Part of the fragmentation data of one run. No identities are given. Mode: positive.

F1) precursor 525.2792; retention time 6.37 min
[314.1779,9] [245.1367,4] [245.1187,3] [244.1708,10] [244.1347,30] [233.1337,3] [229.1599,24] [226.1237,6] [217.1386,4] [217.1233,7] [211.1489,3] [203.1073,4] [183.1535,6] [147.0798,7] [136.0789,7] [129.1054,19] [120.0838,7] [116.0736,3] [115.0895,4] [110.0741,20] [104.0556,5] [101.0737,4] [86.0989,15] [84.0833,20] [84.0469,5] [72.0831,10] [71.0708,4] [70.0674,100]

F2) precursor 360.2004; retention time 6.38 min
[314.1773,4] [245.1343,3] [244.1705,13] [244.1343,12] [229.1595,15] [226.1597,4] [217.1381,5] [183.1532,4] [147.1160,8] [147.0796,3] [136.0787,6] [130.0892,5] [129.1052,25] [120.0836,9] [116.0734,6] [115.0893,5] [110.0740,29] [104.0555,6] [102.0575,4] [101.0735,3] [86.0988,20] [84.0831,35] [84.0468,8] [72.0830,12] [71.0707,4] [70.0673,100] [61.0127,4] [56.0515,7]

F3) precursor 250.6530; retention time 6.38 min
[244.1705,11] [244.1342,7] [229.1593,11] [229.1053,4] [217.1381,4] [211.1486,5] [183.1531,4] [182.1045,10] [181.1010,100] [148.0636,4] [147.1160,5] [143.1210,5] [136.0787,7] [130.0680,3] [129.1051,20] [125.0738,7] [120.0836,7] [116.0734,13] [115.0893,4] [110.0740,13] [104.0554,6] [102.0575,4] [86.0988,24] [84.0831,20] [84.0468,6] [72.0829,11] [70.0673,72] [56.0515,5]

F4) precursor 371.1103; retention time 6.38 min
[244.1706,9] [244.1344,9] [229.1595,12] [226.1598,3] [217.1382,4] [183.1533,3] [147.1160,6] [136.0787,5] [130.0892,4] [129.1052,22] [120.0837,8] [116.0734,6] [115.0894,5] [110.0740,29] [104.0555,6] [102.0576,4] [101.0736,3] [86.0988,19] [84.0832,36] [84.0468,8] [72.0830,11] [71.0707,4] [70.0673,100] [61.0127,4] [56.0515,7]

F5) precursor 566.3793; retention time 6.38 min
[314.1779,9] [245.1370,4] [245.1187,4] [244.1707,6] [244.1347,38] [233.1338,4] [230.1187,5] [229.1599,23] [226.1237,8] [217.1233,8] [211.1489,4] [203.1073,6] [197.1331,3] [183.1535,6] [147.0798,10] [136.0789,7] [129.1054,17] [120.0838,6] [115.0895,4] [110.0742,21] [104.0556,6] [101.0737,4] [86.0989,15] [84.0833,19] [84.0469,5] [72.0831,9] [71.0708,4] [70.0674,100]

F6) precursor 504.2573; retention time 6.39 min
[314.1778,8] [245.1360,4] [244.1708,12] [244.1346,29] [230.1186,4] [229.1598,23] [226.1600,4] [226.1237,10] [217.1385,5] [217.1232,6] [203.1072,4] [183.1534,5] [147.1161,5] [147.0798,7] [136.0788,7] [129.1053,25] [120.0838,7] [116.0735,4] [115.0895,6] [110.0741,16] [104.0556,6] [101.0736,4] [86.0989,15] [84.0832,45] [84.0469,5] [72.0831,10] [71.0708,4] [70.0674,100]

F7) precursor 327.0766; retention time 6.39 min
[244.1706,11] [244.1344,10] [229.1595,14] [226.1598,4] [226.1234,4] [217.1382,5] [183.1533,4] [148.0637,4] [147.1160,7] [147.0797,3] [136.0787,5] [130.0892,4] [130.0529,3] [129.1052,26] [120.0836,8] [116.0734,8] [115.0894,5] [110.0740,24] [104.0555,7] [102.0576,5] [86.0988,27] [84.0832,34] [84.0468,10] [72.0830,14] [71.0707,4] [70.0674,100] [61.0127,4] [56.0515,7]

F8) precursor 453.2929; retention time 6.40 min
[314.1777,6] [245.1360,4] [244.1707,11] [244.1346,29] [230.1186,4] [229.1598,25] [226.1600,4] [226.1237,8] [217.1384,4] [217.1231,6] [203.1072,4] [183.1535,5] [147.1161,5] [147.0798,7] [136.0788,8] [129.1053,25] [120.0837,8] [116.0735,5] [115.0895,5] [110.0741,17] [104.0556,6] [101.0736,5] [86.0989,19] [84.0832,41] [84.0469,7] [72.0831,12] [71.0707,4] [70.0674,100]

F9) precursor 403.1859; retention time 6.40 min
[314.1776,5] [244.1708,8] [244.1346,19] [229.1597,18] [226.1600,3] [226.1236,6] [217.1385,4] [217.1232,4] [203.1072,4] [183.1535,4] [147.1161,4] [147.0797,4] [136.0788,7] [129.1053,26] [120.0837,8] [116.0735,6] [115.0895,6] [110.0741,16] [104.0556,5] [102.0577,4] [101.0736,4] [86.0989,26] [84.0832,38] [84.0469,10] [72.0831,13] [71.0708,4] [70.0674,100] [56.0515,4]

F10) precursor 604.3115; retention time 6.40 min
[339.2102,4] [314.1780,9] [245.1370,4] [245.1188,5] [244.1707,5] [244.1347,34] [233.1338,4] [230.1188,7] [229.1600,19] [226.1239,14] [217.1387,4] [217.1234,10] [211.1491,5] [203.1074,8] [183.1536,6] [147.0799,8] [136.0789,6] [129.1054,15] [120.0838,6] [115.0896,5] [110.0742,17] [104.0557,7] [86.0990,17] [84.0833,16] [84.0469,4] [72.0831,8] [71.0708,4] [70.0675,100]

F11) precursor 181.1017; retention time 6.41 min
[181.1011,100] [177.0110,2] [170.0832,2] [169.1373,2] [169.0798,14] [163.0218,2] [159.0000,1] [150.9722,2] [149.0267,5] [148.0637,4] [143.1211,3] [136.0787,2] [132.9613,6] [129.1053,7] [125.0739,3] [120.0837,2] [119.0218,1] [116.9888,11] [116.0734,5] [110.0740,2] [104.0555,2] [102.0576,2] [98.9780,37] [86.0989,11] [84.0832,4] [84.0468,2] [72.0830,6] [70.0674,19]

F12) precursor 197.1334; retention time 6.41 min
[197.1324,9] [182.1042,9] [181.1007,100] [169.0795,14] [148.0634,4] [143.1208,4] [132.9610,5] [129.1050,8] [125.0736,5] [120.0834,3] [116.9885,5] [116.0732,7] [110.0738,3] [98.9778,22] [86.0987,13] [84.0830,6] [72.0829,8] [70.0672,28]

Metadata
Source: Buttiauxella noackiae
Mass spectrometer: Q Exactive
Study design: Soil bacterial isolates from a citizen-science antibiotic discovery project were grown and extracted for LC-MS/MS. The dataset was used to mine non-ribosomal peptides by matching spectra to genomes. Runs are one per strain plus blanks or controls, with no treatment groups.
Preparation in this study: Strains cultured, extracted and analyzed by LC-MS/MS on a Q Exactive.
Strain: NSW 11
Project: Tiny Earth JGI strains Batch 1
